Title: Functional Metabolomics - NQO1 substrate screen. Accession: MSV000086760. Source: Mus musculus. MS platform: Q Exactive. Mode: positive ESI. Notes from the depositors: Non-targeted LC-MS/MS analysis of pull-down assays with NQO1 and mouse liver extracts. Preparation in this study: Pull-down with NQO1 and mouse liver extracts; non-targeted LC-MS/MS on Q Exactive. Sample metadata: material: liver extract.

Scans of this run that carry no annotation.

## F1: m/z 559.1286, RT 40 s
• 84.0809 | 4
• 159.0279 | 28
• 239.1063 | 14
• 261.0884 | 28
• 283.0702 | 100
• 285.0665 | 11
• 291.0709 | 10
• 299.0442 | 23
• 321.1292 | 7

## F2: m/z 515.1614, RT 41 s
• 104.1070 | 13
• 137.0459 | 4
• 148.0605 | 3
• 239.1061 | 11
• 247.1290 | 3
• 258.1102 | 10
• 261.0877 | 4
• 277.0621 | 100

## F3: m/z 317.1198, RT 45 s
• 80.9483 | 15
• 104.9926 | 9
• 118.9716 | 5
• 131.1176 | 7
• 164.9304 | 27
• 169.9863 | 9
• 221.0035 | 4
• 222.8886 | 5
• 239.0140 | 14
• 239.1063 | 100

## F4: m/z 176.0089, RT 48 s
• 97.9948 | 9
• 107.0001 | 65
• 116.0054 | 100
• 125.0107 | 6
• 137.0019 | 9
• 146.0071 | 12

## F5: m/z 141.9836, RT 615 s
• 76.9986 | 50
• 77.9965 | 22
• 86.0038 | 79
• 87.0017 | 44
• 89.0084 | 26
• 98.0134 | 63
• 100.9569 | 26
• 101.0034 | 65
• 110.0177 | 16
• 118.9675 | 100

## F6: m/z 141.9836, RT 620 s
• 76.9987 | 40
• 77.9966 | 21
• 86.0039 | 49
• 87.0017 | 31
• 89.0081 | 15
• 95.0091 | 17
• 98.0136 | 36
• 100.9570 | 22
• 101.0033 | 44
• 118.9676 | 100

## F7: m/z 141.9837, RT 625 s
• 59.9308 | 13
• 76.9986 | 35
• 77.9965 | 21
• 86.0037 | 52
• 87.0017 | 35
• 89.0081 | 20
• 98.0137 | 23
• 100.9571 | 22
• 101.0033 | 44
• 118.9675 | 100

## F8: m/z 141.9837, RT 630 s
• 59.9308 | 12
• 76.9987 | 22
• 77.9964 | 21
• 86.0038 | 42
• 87.0017 | 38
• 89.0082 | 16
• 98.0135 | 40
• 100.9570 | 23
• 101.0034 | 43
• 118.9677 | 100

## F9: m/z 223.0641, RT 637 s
• 96.9724 | 29
• 112.9673 | 34
• 140.9615 | 67
• 158.9728 | 35
• 176.9811 | 28
• 181.9870 | 10
• 199.9971 | 27
• 207.0329 | 12
• 209.0126 | 15
• 223.0641 | 100

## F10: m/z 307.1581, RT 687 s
• 90.9769 | 14
• 213.0065 | 16
• 214.9858 | 39
• 229.0019 | 100
• 239.0591 | 18
• 241.0377 | 15
• 247.0132 | 13
• 255.0538 | 24
• 257.0342 | 33
• 307.1586 | 50

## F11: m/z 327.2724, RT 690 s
• 69.0704 | 3
• 77.0056 | 40
• 81.0701 | 4
• 95.0161 | 100
• 97.1012 | 3
• 118.0322 | 10
• 309.2609 | 6
• 327.2720 | 34

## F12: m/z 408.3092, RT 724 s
• 81.0188 | 100
• 94.0266 | 35
• 136.0733 | 11
• 150.0892 | 16
• 164.1048 | 16
• 178.1204 | 18
• 206.1519 | 15
• 221.1755 | 30
• 250.1781 | 95
• 266.1726 | 27

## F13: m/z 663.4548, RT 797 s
• 57.0705 | 45
• 147.1170 | 5
• 217.1398 | 4
• 283.0704 | 5
• 327.0779 | 45
• 383.1418 | 57
• 439.2040 | 65
• 495.2666 | 100
• 551.3287 | 38
• 607.3898 | 16

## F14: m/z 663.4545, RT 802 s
• 57.0705 | 53
• 147.1172 | 13
• 283.8646 | 7
• 327.0789 | 40
• 367.8967 | 7
• 383.1405 | 60
• 439.2036 | 68
• 495.2657 | 100
• 551.3278 | 40
• 607.3946 | 21

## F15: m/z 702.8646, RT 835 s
• 90.9768 | 51
• 158.9643 | 51
• 226.9517 | 100
• 294.9395 | 4
• 362.9267 | 11

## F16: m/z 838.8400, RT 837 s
• 90.9768 | 45
• 158.9644 | 62
• 226.9519 | 100
• 362.9283 | 11
• 430.9142 | 8

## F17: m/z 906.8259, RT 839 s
• 90.9768 | 41
• 158.9644 | 48
• 226.9518 | 100
• 354.0083 | 4
• 362.9273 | 11
• 430.9164 | 7
• 545.6671 | 5
• 578.8340 | 6
• 775.5677 | 5
• 824.2853 | 6

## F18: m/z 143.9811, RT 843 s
• 56.9654 | 15
• 61.0078 | 9
• 70.0130 | 62
• 79.0182 | 100
• 80.0162 | 9
• 82.0228 | 7
• 88.0234 | 19
• 91.0280 | 15
• 102.9544 | 7
• 120.9651 | 22

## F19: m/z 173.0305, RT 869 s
• 90.9034 | 6
• 99.0034 | 9
• 104.0087 | 5
• 113.9638 | 7
• 122.0194 | 59
• 131.9300 | 12
• 132.0037 | 53
• 149.9406 | 12
• 150.0144 | 100
• 173.0303 | 5

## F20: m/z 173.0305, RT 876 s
• 90.9033 | 4
• 99.0034 | 9
• 104.0088 | 6
• 113.9640 | 7
• 122.0194 | 58
• 131.9300 | 11
• 132.0038 | 51
• 149.9407 | 9
• 150.0144 | 100
• 173.0304 | 4
